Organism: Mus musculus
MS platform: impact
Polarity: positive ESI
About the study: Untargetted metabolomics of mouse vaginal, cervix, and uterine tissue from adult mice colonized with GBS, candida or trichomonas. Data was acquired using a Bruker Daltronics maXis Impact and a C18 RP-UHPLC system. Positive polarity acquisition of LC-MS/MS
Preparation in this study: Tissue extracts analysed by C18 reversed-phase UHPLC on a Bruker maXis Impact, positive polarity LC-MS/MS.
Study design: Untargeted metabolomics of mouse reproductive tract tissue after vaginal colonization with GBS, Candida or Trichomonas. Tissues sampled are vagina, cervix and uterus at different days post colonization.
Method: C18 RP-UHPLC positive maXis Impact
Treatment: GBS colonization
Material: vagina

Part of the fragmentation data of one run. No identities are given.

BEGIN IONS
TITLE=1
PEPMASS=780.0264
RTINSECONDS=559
184.0710 100
146.9804 15
723.4872 11
599.4965 9
577.5150 6
780.0302 6
185.0746 5
END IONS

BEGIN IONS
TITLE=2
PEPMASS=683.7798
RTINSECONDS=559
683.7802 100
681.4178 7
681.1031 5
184.0688 4
END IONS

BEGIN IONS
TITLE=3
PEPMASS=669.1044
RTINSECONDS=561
669.1060 100
311.2927 15
666.0892 7
283.2608 6
226.9514 6
666.4161 6
184.0698 4
312.2958 4
622.0257 3
END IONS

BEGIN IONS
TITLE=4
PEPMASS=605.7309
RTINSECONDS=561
184.0712 100
605.7313 40
104.1062 24
590.4548 10
185.0751 6
124.9974 4
END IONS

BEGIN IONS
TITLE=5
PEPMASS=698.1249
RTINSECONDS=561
184.0717 100
698.1222 29
311.2915 22
226.9478 8
124.9988 6
571.3698 5
337.2729 5
185.0732 5
311.2531 4
312.2935 4
END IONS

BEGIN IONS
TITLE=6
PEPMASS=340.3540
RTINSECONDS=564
340.3537 100
88.0768 15
338.3365 5
END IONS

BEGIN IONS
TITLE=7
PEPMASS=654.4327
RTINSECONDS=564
654.4307 100
283.2606 7
297.2367 6
311.2895 4
597.3829 3
651.4136 3
325.2711 3
END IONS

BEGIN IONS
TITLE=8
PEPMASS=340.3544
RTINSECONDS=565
340.3536 100
88.0766 14
338.3375 6
89.0805 2
END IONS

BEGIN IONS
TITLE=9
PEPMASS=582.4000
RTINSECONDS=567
582.3993 100
226.9443 3
252.8715 3
561.7274 2
END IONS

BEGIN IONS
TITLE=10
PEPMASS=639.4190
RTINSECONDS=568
639.4185 100
283.2570 10
311.2916 3
624.8933 3
END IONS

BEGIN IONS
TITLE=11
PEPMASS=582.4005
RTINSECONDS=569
582.3990 100
158.9639 2
END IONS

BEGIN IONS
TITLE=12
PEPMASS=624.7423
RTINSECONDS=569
622.0226 100
623.0258 17
540.0005 10
558.0104 4
477.9839 4
END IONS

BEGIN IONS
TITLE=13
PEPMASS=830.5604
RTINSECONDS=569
830.5600 100
146.9806 73
184.0710 64
649.5117 61
773.5012 53
647.4940 42
771.4862 29
650.5133 24
774.5109 22
86.0979 17
END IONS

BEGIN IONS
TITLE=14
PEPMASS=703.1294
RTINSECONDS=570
184.0705 100
703.1272 32
226.9488 10
355.0630 6
299.0566 4
END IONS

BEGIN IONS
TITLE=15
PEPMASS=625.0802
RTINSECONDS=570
622.0222 100
623.0247 18
539.9990 10
625.0753 4
END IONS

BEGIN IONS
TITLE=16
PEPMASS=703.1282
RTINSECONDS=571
184.0708 100
703.1253 40
355.0657 6
185.0741 6
226.9502 6
END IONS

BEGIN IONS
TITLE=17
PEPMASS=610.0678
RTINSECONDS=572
610.0679 100
184.0714 83
608.4597 34
104.1069 21
310.3071 13
282.2744 9
299.3012 8
590.4450 8
200.9478 7
185.0753 7
END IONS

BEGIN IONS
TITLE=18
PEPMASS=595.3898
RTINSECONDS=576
595.3935 100
184.8863 7
252.8725 6
226.9474 5
90.9771 5
158.9615 4
END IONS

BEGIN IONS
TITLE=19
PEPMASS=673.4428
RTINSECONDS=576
673.4382 100
184.0714 6
592.4771 5
629.3648 5
670.7437 4
671.4746 4
END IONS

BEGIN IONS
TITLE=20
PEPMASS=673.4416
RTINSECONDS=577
673.4401 100
671.4657 7
670.4014 4
629.3613 4
265.9625 4
592.4755 3
197.9738 3
630.3687 3
END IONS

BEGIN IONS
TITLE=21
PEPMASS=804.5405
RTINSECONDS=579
184.0700 100
146.9797 33
804.5438 30
621.4769 26
745.4702 19
749.4985 11
622.4757 10
746.4760 10
625.5118 8
599.4947 7
END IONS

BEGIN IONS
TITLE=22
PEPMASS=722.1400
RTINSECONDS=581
184.0696 100
722.1350 99
385.2646 8
719.4691 8
397.2668 8
540.4670 8
664.4426 8
226.9488 8
578.5186 7
577.5117 7
END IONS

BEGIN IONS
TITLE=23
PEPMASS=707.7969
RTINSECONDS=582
707.7982 100
184.0689 69
652.4604 12
185.0721 10
705.5748 10
528.4683 9
688.4471 5
END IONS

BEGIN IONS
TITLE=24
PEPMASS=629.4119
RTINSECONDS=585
629.4112 100
571.3627 12
572.3734 5
226.9480 4
158.9565 3
627.8921 3
104.1047 3
575.3292 3
215.1424 2
END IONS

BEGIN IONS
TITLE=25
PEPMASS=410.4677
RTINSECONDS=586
410.4671 100
184.0697 11
311.2866 3
242.2821 3
END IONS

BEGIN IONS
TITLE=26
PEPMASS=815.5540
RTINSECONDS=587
184.0707 100
815.5543 97
207.9956 16
812.5160 8
629.5422 7
627.5236 5
185.0720 4
146.9805 4
END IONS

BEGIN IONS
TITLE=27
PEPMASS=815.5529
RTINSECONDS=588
184.0704 100
815.5536 96
207.9944 15
185.0749 10
812.5163 9
629.5410 8
813.5209 6
146.9805 5
END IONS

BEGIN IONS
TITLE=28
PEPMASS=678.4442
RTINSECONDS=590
678.4485 100
675.4277 7
675.5073 5
142.9355 5
675.6795 5
676.5241 4
158.9627 4
676.4324 4
226.9454 3
END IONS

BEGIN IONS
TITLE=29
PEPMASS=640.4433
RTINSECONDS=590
640.4394 100
638.7458 9
283.2611 6
164.9203 6
614.7301 5
129.9841 3
615.4047 3
615.0700 3
311.2866 3
END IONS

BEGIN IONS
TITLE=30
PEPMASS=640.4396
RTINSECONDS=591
640.4388 100
638.7396 7
615.0678 3
283.2539 2
615.4110 2
311.2898 2
226.9500 1
END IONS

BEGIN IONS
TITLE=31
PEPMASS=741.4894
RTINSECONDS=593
741.4852 100
184.0719 38
603.5294 34
597.4830 25
599.4890 16
164.0052 12
683.4907 12
265.9585 10
265.2489 10
684.5024 10
END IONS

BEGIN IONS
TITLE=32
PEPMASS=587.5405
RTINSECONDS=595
587.5427 100
585.3893 12
585.7251 10
558.0085 1
226.9485 1
END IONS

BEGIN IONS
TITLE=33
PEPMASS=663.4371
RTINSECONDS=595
663.4348 100
661.4190 6
252.8776 5
226.9472 5
661.4801 4
660.4195 4
622.0333 4
388.8414 4
320.8577 3
END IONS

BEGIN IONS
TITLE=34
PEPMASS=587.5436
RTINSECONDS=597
587.5431 100
585.7243 28
585.3896 24
216.9177 2
158.9641 2
585.4647 2
557.9972 2
226.9492 2
585.6693 2
184.8849 2
END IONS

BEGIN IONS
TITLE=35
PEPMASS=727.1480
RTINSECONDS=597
727.1488 100
184.0693 20
226.9496 15
339.2850 13
723.5497 12
725.4954 9
148.9942 8
724.4516 6
320.8562 6
216.9201 5
END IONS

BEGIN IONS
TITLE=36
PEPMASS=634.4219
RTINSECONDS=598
634.4198 100
226.9470 42
158.9613 19
631.4156 11
90.9766 10
631.6522 8
362.9213 7
631.9056 7
632.1497 5
227.9494 5
END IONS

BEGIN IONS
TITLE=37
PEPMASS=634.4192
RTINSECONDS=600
634.4203 100
226.9480 35
158.9614 15
90.9767 5
631.6536 4
631.4031 3
227.9523 3
END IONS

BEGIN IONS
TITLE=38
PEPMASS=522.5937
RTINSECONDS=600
522.5922 100
184.8873 11
520.5764 7
252.8724 5
END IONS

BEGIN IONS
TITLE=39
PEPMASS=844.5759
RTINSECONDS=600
844.5752 100
226.9468 5
184.0679 4
146.9807 4
819.8750 3
265.9591 3
780.5466 2
819.5303 2
820.5396 2
820.2055 2
END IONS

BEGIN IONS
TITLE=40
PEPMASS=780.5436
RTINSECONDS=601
146.9797 100
184.0700 87
780.5422 47
599.4962 35
723.4898 35
597.4802 28
721.4741 24
577.5133 21
722.4727 14
724.4922 13
END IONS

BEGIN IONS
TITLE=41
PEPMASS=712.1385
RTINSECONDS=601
712.1355 100
573.4816 21
551.3383 5
648.4202 5
226.9486 5
709.4532 5
608.3862 5
232.9040 5
663.4603 5
574.4766 4
END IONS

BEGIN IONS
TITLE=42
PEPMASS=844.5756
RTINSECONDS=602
844.5749 100
226.9502 5
819.8724 3
737.4902 2
790.5161 2
790.2083 2
780.5427 2
819.5391 2
184.0701 2
END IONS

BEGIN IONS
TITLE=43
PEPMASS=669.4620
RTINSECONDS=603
669.4604 100
226.9470 12
158.9623 10
667.9316 8
283.2599 4
648.7604 4
129.9852 4
265.9564 3
667.4306 3
264.2759 3
END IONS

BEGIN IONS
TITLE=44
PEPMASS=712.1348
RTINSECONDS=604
712.1357 100
573.4846 28
226.9484 19
607.3854 16
551.3270 14
552.3330 12
608.3830 11
574.4742 11
663.4442 10
158.9631 10
END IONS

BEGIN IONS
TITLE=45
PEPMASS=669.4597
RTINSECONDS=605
669.4618 100
226.9475 15
311.2919 5
158.9623 5
283.2602 4
667.9340 3
265.9581 3
648.7643 2
284.2636 2
129.9906 2
END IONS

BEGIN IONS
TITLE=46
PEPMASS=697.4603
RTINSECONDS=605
697.4587 100
226.9464 25
311.2901 19
158.9624 14
620.5203 11
90.9778 9
END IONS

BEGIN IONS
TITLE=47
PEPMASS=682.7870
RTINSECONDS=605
682.7873 100
679.4418 10
663.4520 10
184.0696 9
226.9498 9
607.3843 9
311.2903 7
668.4254 7
680.4514 6
679.2116 6
END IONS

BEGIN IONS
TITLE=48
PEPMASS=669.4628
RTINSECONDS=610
669.4622 100
226.9501 18
283.2627 7
311.2898 6
90.9765 6
158.9631 6
622.0208 4
667.9427 3
337.2789 3
END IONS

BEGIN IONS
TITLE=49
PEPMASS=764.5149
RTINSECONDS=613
623.4968 100
184.0708 53
624.5022 45
761.1685 23
226.9469 17
761.5026 14
760.8360 12
625.5058 11
761.8317 11
185.0729 9
END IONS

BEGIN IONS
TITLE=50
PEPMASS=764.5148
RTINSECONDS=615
623.4962 100
184.0707 65
624.4997 39
226.9480 17
761.1704 17
761.5109 13
625.5034 10
760.8388 9
216.9208 8
762.5057 7
END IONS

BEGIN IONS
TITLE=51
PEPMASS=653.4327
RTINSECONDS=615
653.4319 100
226.9495 20
283.2534 15
216.9172 12
158.9640 10
311.2948 7
184.8864 6
END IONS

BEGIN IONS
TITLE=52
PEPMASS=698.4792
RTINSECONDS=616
698.4803 100
226.9492 28
158.9604 11
311.2859 8
129.9842 5
90.9774 5
218.9173 4
216.9221 4
696.6440 3
311.2560 3
END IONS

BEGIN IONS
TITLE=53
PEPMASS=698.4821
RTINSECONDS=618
698.4822 100
226.9482 12
158.9619 7
311.2893 6
218.9179 3
265.9607 2
312.2974 2
362.9203 2
653.4274 2
90.9764 2
END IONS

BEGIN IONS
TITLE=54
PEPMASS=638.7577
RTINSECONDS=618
638.7573 100
226.9485 13
158.9616 10
283.2576 9
129.9866 7
216.9185 6
164.9192 6
265.9640 6
635.6688 5
636.3760 5
END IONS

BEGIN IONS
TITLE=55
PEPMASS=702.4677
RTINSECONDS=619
698.9854 100
699.4833 61
702.4653 45
226.9483 37
699.9857 19
158.9633 14
698.4857 11
184.0712 9
700.4830 6
698.9154 5
END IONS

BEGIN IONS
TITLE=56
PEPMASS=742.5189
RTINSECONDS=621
283.2594 100
742.5200 94
340.3177 39
311.2920 35
255.2284 29
284.2639 24
312.2875 20
368.3497 14
618.5377 13
341.3178 12
END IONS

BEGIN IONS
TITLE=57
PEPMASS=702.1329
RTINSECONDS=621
698.9852 100
702.1349 65
698.4803 61
699.4857 57
226.9492 36
699.9880 19
700.4809 10
362.9237 9
699.4034 9
158.9623 9
END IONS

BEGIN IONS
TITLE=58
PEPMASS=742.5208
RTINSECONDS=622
283.2596 100
742.5201 60
255.2279 41
340.3183 40
311.2906 35
312.2880 20
284.2610 15
368.3459 15
603.5290 14
599.4933 11
END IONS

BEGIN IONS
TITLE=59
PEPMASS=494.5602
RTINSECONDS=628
494.5614 100
158.9625 11
226.9484 8
129.9879 5
492.5444 4
90.9754 3
242.2793 3
END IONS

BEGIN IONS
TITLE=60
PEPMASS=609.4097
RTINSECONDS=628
609.4095 100
158.9612 6
129.9853 4
265.9553 4
END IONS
